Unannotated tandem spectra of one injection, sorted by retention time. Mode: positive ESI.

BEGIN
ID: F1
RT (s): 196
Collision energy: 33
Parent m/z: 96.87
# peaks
96.93(999)
68.94(7)
END

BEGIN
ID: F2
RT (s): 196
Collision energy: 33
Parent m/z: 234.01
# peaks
217.10(999)
END

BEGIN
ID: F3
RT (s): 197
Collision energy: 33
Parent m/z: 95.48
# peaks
94.92(999)
95.84(882)
END

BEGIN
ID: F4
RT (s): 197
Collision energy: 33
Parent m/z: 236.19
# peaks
158.97(999)
218.79(99)
218.02(27)
END

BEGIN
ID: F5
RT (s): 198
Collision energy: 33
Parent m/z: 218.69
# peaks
155.95(999)
200.09(682)
174.00(511)
201.17(387)
203.24(319)
155.07(299)
173.22(213)
182.98(126)
172.32(97)
190.03(96)
111.86(78)
110.99(76)
174.98(74)
202.41(68)
END

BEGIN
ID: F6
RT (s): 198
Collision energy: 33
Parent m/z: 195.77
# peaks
163.89(999)
162.90(124)
181.49(59)
177.05(57)
178.01(51)
END

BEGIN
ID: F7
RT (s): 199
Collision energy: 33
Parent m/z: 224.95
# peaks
207.11(999)
123.02(283)
84.80(28)
164.98(27)
179.13(22)
END

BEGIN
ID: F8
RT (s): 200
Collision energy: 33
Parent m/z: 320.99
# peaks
182.13(999)
302.99(245)
301.95(30)
164.05(25)
END

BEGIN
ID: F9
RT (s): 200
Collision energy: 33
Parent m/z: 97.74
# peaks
97.88(999)
68.87(32)
54.94(22)
END

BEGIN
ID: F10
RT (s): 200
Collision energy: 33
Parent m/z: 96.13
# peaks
95.86(999)
94.93(453)
END

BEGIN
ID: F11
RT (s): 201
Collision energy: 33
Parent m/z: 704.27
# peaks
686.16(999)
524.36(421)
542.28(63)
654.35(48)
END

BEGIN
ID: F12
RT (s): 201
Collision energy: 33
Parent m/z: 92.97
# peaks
93.07(999)
59.96(6)
END

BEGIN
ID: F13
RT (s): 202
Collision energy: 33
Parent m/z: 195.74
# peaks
163.90(999)
163.04(177)
178.13(45)
181.75(43)
177.14(43)
END

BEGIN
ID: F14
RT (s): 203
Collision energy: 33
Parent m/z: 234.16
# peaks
217.12(999)
END

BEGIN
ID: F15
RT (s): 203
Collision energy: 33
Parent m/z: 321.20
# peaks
181.99(999)
302.91(131)
164.11(34)
END

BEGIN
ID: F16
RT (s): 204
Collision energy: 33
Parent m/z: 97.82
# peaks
97.90(999)
68.85(22)
54.85(16)
END

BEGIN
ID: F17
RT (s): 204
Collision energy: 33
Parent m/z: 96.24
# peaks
95.83(999)
95.00(640)
END

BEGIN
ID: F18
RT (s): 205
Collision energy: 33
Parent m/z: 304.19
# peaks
286.99(999)
286.29(280)
199.06(179)
110.96(24)
END

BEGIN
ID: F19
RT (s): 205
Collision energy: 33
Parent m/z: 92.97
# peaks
92.93(999)
60.91(21)
63.69(12)
90.90(6)
END

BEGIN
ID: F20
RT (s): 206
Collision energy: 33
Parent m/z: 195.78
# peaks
163.89(999)
163.16(229)
176.99(143)
177.99(66)
181.80(58)
178.88(26)
END

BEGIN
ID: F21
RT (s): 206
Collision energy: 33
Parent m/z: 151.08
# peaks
122.98(999)
151.01(229)
124.08(141)
END

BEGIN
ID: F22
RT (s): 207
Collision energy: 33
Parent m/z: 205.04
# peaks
187.13(999)
186.10(623)
170.04(244)
169.23(116)
188.15(56)
149.06(40)
174.00(24)
END

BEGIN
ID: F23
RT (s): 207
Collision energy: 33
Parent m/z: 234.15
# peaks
217.01(999)
151.09(252)
216.36(51)
215.19(27)
END

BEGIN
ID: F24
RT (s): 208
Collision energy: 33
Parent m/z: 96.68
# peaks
96.89(999)
54.96(8)
END

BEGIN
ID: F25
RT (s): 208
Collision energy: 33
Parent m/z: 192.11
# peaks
174.94(999)
END

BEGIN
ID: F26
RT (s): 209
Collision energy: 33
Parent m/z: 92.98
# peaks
93.12(999)
60.88(17)
74.75(10)
END

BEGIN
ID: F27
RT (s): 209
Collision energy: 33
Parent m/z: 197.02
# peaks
163.89(999)
179.12(749)
135.02(398)
164.88(95)
161.00(89)
178.19(78)
181.59(47)
107.01(21)
END

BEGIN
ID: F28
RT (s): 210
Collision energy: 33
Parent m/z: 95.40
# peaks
94.95(999)
93.93(96)
END

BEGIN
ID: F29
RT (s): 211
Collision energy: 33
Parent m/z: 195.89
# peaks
163.89(999)
163.15(214)
181.64(66)
178.00(40)
177.10(40)
178.93(22)
END

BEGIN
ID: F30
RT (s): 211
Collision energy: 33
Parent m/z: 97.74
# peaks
97.92(999)
68.90(17)
69.97(10)
END

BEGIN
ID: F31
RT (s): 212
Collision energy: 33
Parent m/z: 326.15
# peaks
309.02(999)
308.31(253)
191.08(159)
162.96(88)
144.95(34)
272.96(25)
END

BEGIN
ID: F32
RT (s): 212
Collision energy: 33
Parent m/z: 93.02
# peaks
92.84(999)
60.76(20)
75.02(8)
END

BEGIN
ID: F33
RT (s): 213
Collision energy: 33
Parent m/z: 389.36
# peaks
313.27(999)
371.40(727)
325.32(398)
372.43(332)
314.31(280)
326.33(226)
343.26(149)
370.66(110)
344.20(75)
312.21(62)
324.34(38)
342.24(21)
END

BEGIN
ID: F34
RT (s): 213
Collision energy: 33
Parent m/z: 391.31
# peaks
372.38(999)
314.25(731)
326.29(397)
313.34(359)
373.38(205)
344.39(160)
315.28(121)
327.36(107)
325.40(75)
345.27(35)
149.04(33)
374.47(29)
343.45(27)
328.39(21)
END

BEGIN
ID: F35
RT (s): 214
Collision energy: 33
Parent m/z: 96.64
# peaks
96.88(999)
68.88(11)
END

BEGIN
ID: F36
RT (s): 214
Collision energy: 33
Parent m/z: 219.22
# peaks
200.17(999)
87.90(213)
106.02(197)
102.00(178)
201.21(142)
69.85(54)
174.18(52)
END

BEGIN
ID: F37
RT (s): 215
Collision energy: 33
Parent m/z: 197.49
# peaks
179.13(999)
164.00(563)
163.02(547)
99.91(525)
180.16(444)
165.00(326)
178.04(176)
135.01(140)
151.28(125)
160.90(109)
182.23(107)
181.22(107)
118.97(104)
166.01(102)
END

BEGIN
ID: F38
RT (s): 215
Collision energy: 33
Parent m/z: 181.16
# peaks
133.99(999)
132.99(528)
135.04(361)
136.00(43)
161.98(41)
163.05(21)
160.95(21)
END

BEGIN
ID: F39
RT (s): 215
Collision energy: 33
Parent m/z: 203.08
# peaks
159.14(999)
160.05(156)
184.87(148)
168.19(46)
186.01(21)
END

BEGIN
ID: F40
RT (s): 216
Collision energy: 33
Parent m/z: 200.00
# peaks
182.05(999)
181.18(40)
183.16(31)
END

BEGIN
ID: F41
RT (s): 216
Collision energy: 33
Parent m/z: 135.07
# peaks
135.09(999)
89.02(30)
END

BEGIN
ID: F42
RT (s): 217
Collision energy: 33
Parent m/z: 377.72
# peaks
247.19(999)
359.33(991)
358.36(846)
360.29(778)
345.30(534)
314.35(466)
346.34(312)
334.33(270)
344.13(245)
333.33(245)
226.93(217)
228.12(205)
312.33(194)
319.32(189)
END

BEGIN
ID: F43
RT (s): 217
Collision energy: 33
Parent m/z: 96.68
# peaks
96.83(999)
68.52(13)
55.04(5)
END

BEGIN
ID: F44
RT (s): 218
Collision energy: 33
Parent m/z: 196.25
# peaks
163.95(999)
163.02(518)
179.04(216)
178.02(157)
177.02(70)
165.05(55)
135.06(37)
167.97(27)
133.98(26)
167.02(25)
END

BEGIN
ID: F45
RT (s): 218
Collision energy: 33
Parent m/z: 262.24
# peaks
200.15(999)
201.23(131)
244.24(107)
END

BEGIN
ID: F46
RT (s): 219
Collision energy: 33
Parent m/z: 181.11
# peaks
134.00(999)
133.09(629)
135.06(247)
163.07(43)
161.94(40)
132.14(35)
160.98(22)
END

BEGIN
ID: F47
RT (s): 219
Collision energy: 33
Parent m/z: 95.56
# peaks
95.89(999)
66.92(6)
END

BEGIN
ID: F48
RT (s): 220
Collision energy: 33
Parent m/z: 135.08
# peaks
135.10(999)
88.96(216)
107.00(7)
116.95(6)
END

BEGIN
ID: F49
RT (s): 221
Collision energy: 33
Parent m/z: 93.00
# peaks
92.96(999)
74.96(7)
END

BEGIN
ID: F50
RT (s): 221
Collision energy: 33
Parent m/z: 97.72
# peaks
97.96(999)
68.72(23)
END

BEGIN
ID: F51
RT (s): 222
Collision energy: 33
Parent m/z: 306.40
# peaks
244.31(999)
245.35(123)
287.91(33)
END

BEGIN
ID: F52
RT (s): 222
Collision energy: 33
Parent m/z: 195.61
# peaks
164.02(999)
163.07(453)
177.96(105)
177.06(85)
181.80(39)
149.00(30)
134.01(30)
179.08(27)
135.03(25)
END

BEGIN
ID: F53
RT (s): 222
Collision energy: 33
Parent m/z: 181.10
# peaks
133.99(999)
132.97(649)
134.96(234)
163.03(106)
161.98(35)
149.01(33)
160.97(24)
136.03(20)
END

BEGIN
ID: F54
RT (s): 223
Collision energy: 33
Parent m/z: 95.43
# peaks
66.93(999)
END

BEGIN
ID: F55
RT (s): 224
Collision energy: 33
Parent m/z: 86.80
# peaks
86.93(999)
68.91(9)
END

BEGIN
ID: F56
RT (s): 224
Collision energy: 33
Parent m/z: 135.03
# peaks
135.08(999)
88.96(491)
116.93(21)
106.99(17)
101.84(13)
88.10(10)
102.86(10)
END

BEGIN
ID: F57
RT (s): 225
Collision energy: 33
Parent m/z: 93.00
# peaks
92.82(999)
91.27(30)
59.90(3)
64.00(3)
73.07(3)
END

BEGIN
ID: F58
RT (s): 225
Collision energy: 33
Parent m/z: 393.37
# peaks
149.08(999)
261.13(915)
203.02(710)
185.13(386)
150.04(374)
273.20(366)
231.36(341)
333.27(296)
375.38(225)
201.03(220)
374.25(192)
262.09(173)
280.40(169)
360.33(160)
END

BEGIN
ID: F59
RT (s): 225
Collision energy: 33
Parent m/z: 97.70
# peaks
97.97(999)
68.95(17)
69.91(6)
78.93(6)
END

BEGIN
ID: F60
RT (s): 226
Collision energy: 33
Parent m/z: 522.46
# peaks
329.29(999)
504.44(472)
505.36(233)
330.24(189)
503.51(179)
192.09(144)
328.46(137)
193.17(64)
331.29(63)
227.22(45)
313.40(41)
458.49(34)
255.12(32)
164.06(31)
END

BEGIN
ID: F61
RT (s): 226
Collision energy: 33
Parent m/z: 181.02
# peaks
134.08(999)
133.09(657)
163.01(266)
135.05(205)
132.16(65)
148.88(47)
162.00(37)
160.93(34)
164.12(23)
END

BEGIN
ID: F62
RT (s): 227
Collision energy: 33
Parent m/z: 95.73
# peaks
95.84(999)
94.89(599)
END

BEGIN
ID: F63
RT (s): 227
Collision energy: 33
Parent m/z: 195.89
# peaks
163.92(999)
162.92(188)
178.13(49)
181.77(37)
177.08(34)
134.05(26)
179.14(23)
END

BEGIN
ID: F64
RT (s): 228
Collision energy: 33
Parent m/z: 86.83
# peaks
85.92(999)
86.88(901)
END

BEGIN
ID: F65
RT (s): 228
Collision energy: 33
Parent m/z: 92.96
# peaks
93.00(999)
61.04(21)
END

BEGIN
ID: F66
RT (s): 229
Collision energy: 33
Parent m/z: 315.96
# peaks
299.16(999)
298.43(180)
271.20(118)
297.24(60)
283.07(49)
245.24(46)
270.29(40)
268.98(30)
284.16(30)
212.11(20)
END

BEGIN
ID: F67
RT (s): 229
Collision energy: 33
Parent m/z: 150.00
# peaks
150.06(999)
131.89(199)
130.99(163)
123.01(75)
122.08(51)
132.97(31)
129.90(21)
148.12(15)
END

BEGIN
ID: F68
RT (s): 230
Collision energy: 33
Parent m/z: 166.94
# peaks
150.01(999)
134.83(880)
149.05(174)
121.01(120)
119.93(91)
148.00(88)
153.02(76)
137.93(51)
138.88(50)
133.95(31)
152.38(26)
122.98(24)
END

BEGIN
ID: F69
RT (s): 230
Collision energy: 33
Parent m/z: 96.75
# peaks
97.05(999)
55.00(8)
END

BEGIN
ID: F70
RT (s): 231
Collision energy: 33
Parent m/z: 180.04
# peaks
162.94(999)
132.98(97)
133.95(73)
131.90(26)
161.02(23)
END

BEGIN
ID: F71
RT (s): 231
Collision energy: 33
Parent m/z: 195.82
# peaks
163.90(999)
163.19(332)
150.12(75)
178.00(58)
177.06(46)
181.82(46)
167.02(45)
133.95(36)
179.01(32)
135.05(24)
END

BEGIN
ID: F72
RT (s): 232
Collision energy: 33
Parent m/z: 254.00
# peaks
237.07(999)
148.93(32)
END

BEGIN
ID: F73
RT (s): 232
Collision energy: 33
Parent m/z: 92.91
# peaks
92.99(999)
60.90(9)
END

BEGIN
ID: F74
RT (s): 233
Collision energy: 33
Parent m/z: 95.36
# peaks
66.93(999)
END

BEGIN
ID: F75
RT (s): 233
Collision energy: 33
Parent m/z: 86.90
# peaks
86.89(999)
68.89(7)
END

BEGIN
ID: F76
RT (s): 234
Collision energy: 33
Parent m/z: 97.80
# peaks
97.96(999)
68.82(22)
54.99(14)
94.92(10)
END

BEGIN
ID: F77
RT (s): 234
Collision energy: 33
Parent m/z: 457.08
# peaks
439.11(999)
191.14(423)
421.09(261)
209.00(180)
403.22(55)
133.08(52)
420.44(23)
395.17(21)
END

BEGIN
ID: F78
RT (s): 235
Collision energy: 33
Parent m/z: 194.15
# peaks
166.08(999)
167.00(146)
165.25(51)
END

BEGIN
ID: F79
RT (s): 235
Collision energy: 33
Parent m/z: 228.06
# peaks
210.92(999)
END

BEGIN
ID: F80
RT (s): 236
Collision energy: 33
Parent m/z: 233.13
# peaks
214.97(999)
215.94(390)
198.13(385)
214.19(330)
197.13(174)
171.12(128)
201.17(109)
199.92(91)
204.10(78)
191.31(65)
185.86(64)
187.00(57)
142.91(54)
189.07(52)
END

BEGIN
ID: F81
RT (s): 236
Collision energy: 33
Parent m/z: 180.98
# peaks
134.00(999)
132.97(598)
162.96(284)
134.93(186)
162.09(57)
131.99(43)
148.83(40)
160.85(22)
END

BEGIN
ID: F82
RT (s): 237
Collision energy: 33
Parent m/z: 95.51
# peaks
95.86(999)
94.91(607)
END

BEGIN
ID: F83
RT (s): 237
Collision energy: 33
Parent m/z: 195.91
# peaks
163.81(999)
163.06(241)
177.98(59)
177.10(44)
181.92(43)
166.98(39)
134.02(36)
178.95(25)
181.30(22)
END

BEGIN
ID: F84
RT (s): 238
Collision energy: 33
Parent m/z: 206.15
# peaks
188.95(999)
187.05(54)
171.19(21)
END

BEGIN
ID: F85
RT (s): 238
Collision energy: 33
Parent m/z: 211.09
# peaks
148.96(999)
193.01(524)
177.82(423)
192.26(147)
178.88(122)
174.92(89)
165.07(49)
194.01(45)
163.76(37)
149.96(32)
152.08(27)
183.05(25)
151.05(23)
135.05(23)
END

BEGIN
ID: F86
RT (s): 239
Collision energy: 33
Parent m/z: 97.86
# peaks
97.97(999)
68.99(27)
94.97(9)
END

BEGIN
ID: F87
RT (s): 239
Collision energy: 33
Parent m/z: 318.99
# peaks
301.26(999)
300.33(996)
287.12(148)
272.94(128)
272.11(117)
298.44(111)
258.42(109)
274.36(102)
286.21(92)
283.17(90)
262.15(88)
162.85(80)
259.35(74)
255.45(72)
END

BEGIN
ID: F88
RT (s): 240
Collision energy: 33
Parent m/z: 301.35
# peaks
134.01(999)
133.02(760)
271.24(106)
132.22(34)
270.23(24)
135.05(22)
END

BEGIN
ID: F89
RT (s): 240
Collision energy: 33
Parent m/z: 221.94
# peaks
203.16(999)
204.03(781)
189.13(422)
205.00(311)
190.00(299)
178.00(290)
177.01(282)
194.30(267)
175.22(261)
165.04(191)
163.12(178)
195.17(172)
193.11(166)
191.18(154)
END

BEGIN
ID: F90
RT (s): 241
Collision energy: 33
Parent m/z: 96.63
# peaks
97.03(999)
68.94(7)
END

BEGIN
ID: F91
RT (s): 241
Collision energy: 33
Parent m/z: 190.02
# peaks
172.90(999)
155.09(50)
END

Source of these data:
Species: Nicotiana tabacum
Strain: White Burley
Material: leaf
Method: LC-MS positive ion mode, Thermo LTQ
Data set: M-CMV infected Nicotiana tabacum
